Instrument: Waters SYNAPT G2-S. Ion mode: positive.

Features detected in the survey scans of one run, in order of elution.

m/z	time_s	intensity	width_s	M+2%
321.205	502	5.8e2	28	-
385.178	502	5.3e2	33	-
116.973	502	3.8e2	40	-
746.932	506	1.4e3	15	-
304.300	506	1.3e3	23	-
724.418	506	1.3e3	15	-
329.209	506	5.8e2	36	-
429.239	506	4.1e2	56	-
227.201	506	3.8e2	20	-
614.350	506	3.1e2	15	-
167.987	506	2.9e2	64	-
145.955	506	2.1e2	36	-
124.965	510	1.7e3	98	-
140.994	510	6.2e2	71	-
263.198	513	9.2e2	23	-
239.089	513	4.8e2	33	-
235.205	513	4.4e2	33	-
126.960	518	7.9e2	93	-
105.034	518	7.4e2	12	-
165.992	518	5.7e2	80	-
269.208	522	1.9e3	13	-
669.388	522	1.6e3	20	-
313.234	522	1.4e3	21	-
659.381	522	1.1e3	33	-
630.355	522	7.1e2	25	-
728.415	522	3.6e2	32	-
535.326	526	3.5e3	17	-
600.670	526	2.5e3	17	-
291.229	526	1.7e3	37	-
547.293	526	1.3e3	25	-
279.192	526	1.2e3	24	-
667.404	526	1.0e3	17	-
605.347	526	6.6e2	25	-
662.397	530	3.3e3	17	-
669.883	530	3.1e3	17	-
527.292	530	3.1e3	13	-
779.445	530	2.6e3	13	-
149.023	530	1.4e3	20	-
610.358	530	1.3e3	20	-
277.213	530	9.0e2	32	-
647.376	530	7.1e2	24	-
508.383	535	6.0e2	25	-
655.358	535	5.5e2	33	-
273.096	535	4.5e2	35	-
492.278	538	1.3e3	20	-
133.086	538	6.5e2	20	-
525.281	538	6.4e2	45	-
349.234	538	3.9e2	49	-
634.450	542	2.9e3	12	-
327.250	542	1.5e3	12	-
283.224	542	1.4e3	17	-
164.930	542	5.1e2	32	-
550.430	547	1.6e3	20	-
345.237	547	1.3e3	20	-
321.240	547	9.9e2	13	-
624.377	547	5.9e2	29	-
363.250	550	2.6e3	17	-
350.263	550	1.6e3	20	-
174.090	550	4.3e2	49	-
309.204	555	1.7e3	17	-
315.228	555	1.5e3	24	-
362.762	555	4.9e2	70	-
228.232	558	2.0e3	17	-
399.213	558	8.2e2	20	-
663.461	558	7.4e2	28	-
467.306	558	7.3e2	15	-
430.387	558	5.0e2	197	-
443.333	563	1.8e3	28	-
305.245	563	1.4e3	25	-
487.359	563	1.3e3	33	-
517.371	563	1.1e3	20	-
677.482	563	9.1e2	15	-
195.123	563	7.1e2	20	-
151.098	563	7.0e2	45	-
449.197	563	6.6e2	20	-
579.348	563	5.8e2	32	-
164.930	563	5.5e2	77	-
577.368	563	5.2e2	37	-
377.266	563	4.5e2	20	-
138.055	563	4.1e2	33	-
780.546	563	3.3e2	17	-
377.207	563	2.8e2	17	-
427.245	567	3.3e3	20	-
403.244	567	3.0e3	12	-
136.049	567	8.0e2	77	-
236.167	567	7.9e2	189	-
152.022	567	7.5e2	61	-
622.472	567	7.0e2	24	-
333.275	567	6.0e2	32	-
402.356	567	5.5e2	85	-
310.201	567	3.9e2	48	-
355.246	567	3.7e2	25	-
134.072	567	3.3e2	121	-
346.788	567	2.3e2	37	-
373.233	570	2.4e3	20	-
171.149	570	1.7e3	262	-
691.492	570	1.4e3	15	-
187.126	570	1.1e3	189	-
474.314	570	8.0e2	15	-
445.168	570	7.1e2	28	-
239.089	570	6.9e2	145	-
160.097	570	5.1e2	85	-
180.904	570	4.7e2	28	-
258.821	570	4.2e2	85	-
335.218	570	4.1e2	45	-
108.081	570	3.3e2	28	-
307.187	570	2.8e2	33	-
557.093	575	3.6e3	17	42
327.228	575	2.8e3	17	-
184.889	575	2.8e3	101	-
399.307	575	2.5e3	28	-
371.256	575	2.5e3	25	-
536.162	575	1.9e3	17	-
114.067	575	1.7e3	117	-
327.100	575	1.6e3	32	-
427.299	575	1.1e3	20	-
220.111	575	6.6e2	97	-
319.261	575	6.0e2	20	-
343.074	575	4.8e2	17	-
415.278	575	4.4e2	21	-
141.066	575	4.1e2	130	-
533.218	575	3.3e2	61	-
376.217	575	3.3e2	21	-
150.129	575	3.2e2	20	-
385.177	575	3.1e2	28	-
221.164	575	3.0e2	60	-
256.264	579	2.6e3	24	-
353.210	579	2.2e3	12	-
343.131	579	1.6e3	33	-
531.385	579	1.2e3	40	-
185.116	579	9.3e2	60	-
339.250	579	7.6e2	37	-
241.179	579	7.5e2	28	-
231.121	579	5.5e2	81	-
664.515	579	5.3e2	17	-
503.335	579	4.9e2	25	-
153.066	579	4.8e2	138	-
359.103	579	4.6e2	85	-
172.152	579	4.3e2	44	-
132.078	579	4.0e2	44	-
121.040	579	3.9e2	202	-
104.072	579	3.6e2	33	-
360.361	579	3.5e2	49	-
359.202	579	3.2e2	49	-
282.279	583	1.5e3	25	-
261.109	583	1.5e3	245	-
430.909	583	8.8e2	35	-
609.361	583	8.6e2	25	-
705.522	583	4.7e2	20	-
162.113	583	4.3e2	48	-
761.566	583	3.8e2	106	-
441.320	583	3.4e2	61	-
190.134	583	3.3e2	37	-
156.080	583	3.2e2	65	-
456.840	583	3.1e2	24	-
339.158	583	2.8e2	37	-
282.222	587	2.6e3	17	-
427.303	587	1.3e3	28	-
595.344	587	9.9e2	37	-
213.146	587	9.3e2	250	-
230.140	587	5.9e2	33	-
610.179	587	5.6e2	116	-
229.156	587	4.4e2	85	-
313.161	587	4.3e2	77	-
705.127	587	4.3e2	56	-
684.200	587	4.0e2	33	-
776.788	587	3.1e2	28	-
235.130	587	3.0e2	53	-
489.191	587	2.9e2	32	-
299.109	587	2.8e2	28	-
182.058	592	1.9e3	125	-
200.863	592	1.9e3	93	-
257.136	592	1.5e3	225	-
337.104	592	1.4e3	77	-
145.106	592	7.8e2	90	-
383.277	592	6.8e2	25	-
242.848	592	5.8e2	57	-
481.312	592	5.7e2	40	-
232.811	592	4.0e2	41	-
257.098	592	3.3e2	43	-
621.270	592	3.0e2	88	-
144.928	592	2.9e2	141	-
301.075	595	1.8e3	253	-
677.477	595	1.1e3	17	-
252.876	595	8.6e2	93	-
284.816	595	6.8e2	57	-
304.300	595	5.8e2	105	-
336.837	595	5.7e2	78	-
255.120	595	4.9e2	48	-
637.392	595	4.7e2	20	-
229.069	595	4.5e2	32	-
365.105	595	3.9e2	65	-
589.428	595	3.7e2	15	-
349.271	595	3.4e2	15	-
179.119	595	3.3e2	56	-
227.123	595	3.3e2	28	-
488.783	595	3.2e2	56	-
273.094	599	1.7e3	242	-
216.837	599	1.1e3	81	-
268.850	599	8.3e2	73	-
